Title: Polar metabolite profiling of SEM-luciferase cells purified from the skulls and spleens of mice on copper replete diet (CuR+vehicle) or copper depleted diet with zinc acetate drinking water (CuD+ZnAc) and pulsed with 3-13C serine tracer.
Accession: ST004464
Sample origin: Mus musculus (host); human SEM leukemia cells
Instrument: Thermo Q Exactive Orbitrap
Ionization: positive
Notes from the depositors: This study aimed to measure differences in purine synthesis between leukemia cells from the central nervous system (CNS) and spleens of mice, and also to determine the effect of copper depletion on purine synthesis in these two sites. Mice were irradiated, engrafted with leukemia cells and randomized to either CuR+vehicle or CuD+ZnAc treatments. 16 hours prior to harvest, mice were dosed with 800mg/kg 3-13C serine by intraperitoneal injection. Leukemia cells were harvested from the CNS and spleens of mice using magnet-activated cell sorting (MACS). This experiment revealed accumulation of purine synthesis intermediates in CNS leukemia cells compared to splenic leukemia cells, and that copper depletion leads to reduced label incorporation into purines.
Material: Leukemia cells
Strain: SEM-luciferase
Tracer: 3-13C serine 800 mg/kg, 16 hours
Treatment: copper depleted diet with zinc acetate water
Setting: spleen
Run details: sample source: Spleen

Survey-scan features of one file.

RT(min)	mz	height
8.65	337.035	2.0e6
8.65	148.068	1.3e6
8.67	462.094	6.7e6
8.67	148.066	3.6e6
8.67	126.102	1.7e6
8.67	148.050	1.0e6
8.69	316.055	5.0e6
8.69	317.050	3.6e6
8.69	514.077	2.0e6
8.69	498.103	1.6e6
8.69	349.001	9.6e5
8.69	118.061	9.4e5
8.71	315.068	4.9e7
8.71	76.039	3.2e6
8.71	387.120	1.1e6
8.71	546.066	1.0e6
8.73	106.049	5.7e6
8.73	331.039	1.6e6
8.73	184.081	1.4e6
8.75	134.044	4.2e6
8.75	530.089	9.4e5
8.77	216.060	2.0e7
8.79	118.086	1.0e7
8.79	206.053	5.2e6
8.79	238.040	3.1e6
8.79	367.120	2.8e6
8.79	100.112	2.0e6
8.79	110.056	1.7e6
8.79	198.052	1.7e6
8.79	355.051	1.3e6
8.79	124.999	1.2e6
8.79	399.107	9.5e5
8.81	184.072	2.3e8
8.81	88.112	1.5e6
8.81	185.070	9.5e5
8.85	162.075	1.2e7
8.85	84.044	5.7e6
8.85	144.065	3.8e6
8.85	116.034	1.6e6
8.86	134.044	2.6e7
8.86	399.122	4.8e6
8.86	156.076	4.4e6
8.86	88.039	4.0e6
8.86	139.055	2.5e6
8.86	116.070	1.6e6
8.86	221.000	9.9e5
8.86	74.023	8.6e5
8.92	176.102	4.0e7
8.92	159.076	3.2e7
8.92	113.070	1.9e6
8.92	347.001	9.6e5
8.94	510.034	1.3e6
8.94	400.126	1.0e6
8.98	688.101	2.3e6
8.98	345.993	2.1e6
9.00	505.039	1.2e8
9.00	508.039	1.5e7
9.00	118.086	1.3e7
9.00	527.017	7.6e6
9.00	419.059	2.4e6
9.00	306.063	1.6e6
9.00	437.067	9.4e5
9.00	530.021	8.6e5
9.00	454.093	8.4e5
9.06	102.127	5.8e6
9.08	98.984	2.5e6
9.08	358.990	2.2e6
9.08	195.002	2.2e6
9.09	173.020	8.9e6
9.09	354.995	6.4e6
9.09	130.158	6.0e6
9.09	444.354	1.9e6
9.09	140.010	1.6e6
9.09	721.473	1.3e6
9.09	298.085	1.3e6
9.09	457.278	1.1e6
9.11	262.043	3.4e6
9.17	230.061	1.2e6
9.19	349.999	1.3e7
9.19	489.085	3.2e6
9.19	431.047	1.5e6
9.19	250.086	1.2e6
9.19	371.978	9.7e5
9.27	245.107	1.2e6
9.29	293.088	5.1e7
9.29	428.011	3.4e7
9.29	104.107	2.4e7
9.29	102.127	1.2e7
9.29	349.001	4.9e6
9.29	325.029	4.8e6
9.29	136.061	2.8e6
9.29	160.060	1.4e6
9.31	449.993	2.9e6
9.31	350.996	1.6e6
9.34	136.061	2.8e6
9.34	175.071	1.0e6
9.34	295.091	8.5e5
9.34	184.081	8.3e5
9.36	166.070	7.7e6
9.36	212.041	1.6e6
9.40	608.054	1.1e7
9.40	348.054	3.1e6
9.40	625.081	1.0e6
9.40	235.088	9.3e5
9.42	192.049	2.3e6
9.42	630.036	1.9e6
9.42	138.054	1.8e6
9.44	204.085	3.4e6
9.44	210.059	2.7e6
9.46	365.050	1.8e6
9.46	360.097	1.4e6
9.46	365.087	8.5e5
9.54	231.093	1.3e6
9.55	749.076	8.2e5
9.57	104.106	2.2e7
9.57	249.039	1.0e6
9.57	569.022	9.0e5
9.61	349.038	2.0e7
9.61	137.045	9.4e6
9.61	371.017	2.1e6
9.61	277.130	1.2e6
9.65	88.112	2.0e6
9.67	142.026	5.9e7
9.67	283.036	2.0e7
9.67	137.045	9.5e6
9.67	490.043	8.4e6
9.67	424.042	3.9e6
9.67	631.058	1.7e6
9.67	205.033	1.2e6
9.69	104.106	3.8e7
9.69	164.008	6.2e6
9.69	305.016	3.1e6
9.69	136.061	1.9e6
9.75	315.068	9.1e6
9.88	104.106	5.2e7
9.92	124.086	2.7e6
10.02	338.062	9.9e5
10.19	447.042	5.8e6
10.19	324.045	2.8e6
10.19	342.087	1.2e6
10.34	118.086	1.6e7
10.34	171.185	1.2e6
10.38	648.988	9.4e5
10.40	507.970	6.2e7
10.40	529.952	5.0e6
10.44	428.011	4.1e6
10.44	136.061	3.7e6
10.46	348.054	4.3e6
10.50	584.054	4.7e6
10.52	589.010	1.0e6
10.54	404.987	8.9e6
10.56	422.013	5.3e6
10.58	426.966	9.3e5
10.59	104.107	1.5e7
10.65	364.048	2.7e6
10.67	88.112	6.7e6
10.79	104.106	2.4e7
10.92	277.093	9.8e5
11.00	404.003	2.7e6
11.08	74.096	5.9e6
11.27	746.065	9.4e5
11.49	203.148	1.8e6
11.51	428.059	9.4e5
11.53	613.125	1.3e6
11.60	506.925	1.7e6
11.62	484.946	7.2e6
11.62	501.972	5.6e6
11.66	74.096	5.6e6
11.70	444.006	3.2e6
11.88	215.014	9.0e5
11.89	361.023	1.8e6
11.89	378.047	9.4e5
11.97	483.962	4.0e6
11.97	383.003	1.9e6
12.05	243.959	8.6e5
12.07	176.139	8.5e5
12.24	306.081	8.5e5
12.26	464.052	1.4e6
12.26	402.066	1.1e6
12.63	523.964	4.2e6
12.71	116.070	1.3e6
12.71	133.097	9.4e5
12.85	74.096	5.3e6
12.95	366.048	1.1e6
13.26	367.075	9.8e5
13.28	74.096	5.4e6
13.59	322.063	1.1e7
13.59	344.042	8.0e6
13.59	367.116	1.4e6
13.59	360.016	1.2e6
13.59	304.054	1.1e6
13.83	147.112	8.1e6
13.83	74.096	5.1e6
13.85	188.175	4.6e6
13.85	155.126	3.7e6
13.85	130.086	2.2e6
13.85	137.103	1.8e6
14.36	74.096	5.1e6
14.38	185.126	2.7e7
14.38	175.118	2.3e7
14.38	184.123	1.0e6
14.67	74.096	4.6e6
15.12	74.096	5.2e6
15.56	74.096	5.7e6
15.77	74.096	6.1e6
16.24	74.096	5.8e6
16.36	74.096	5.6e6
16.48	74.096	5.3e6
16.58	74.096	5.1e6
16.64	74.096	4.8e6
16.81	74.096	4.6e6
16.93	74.096	4.7e6
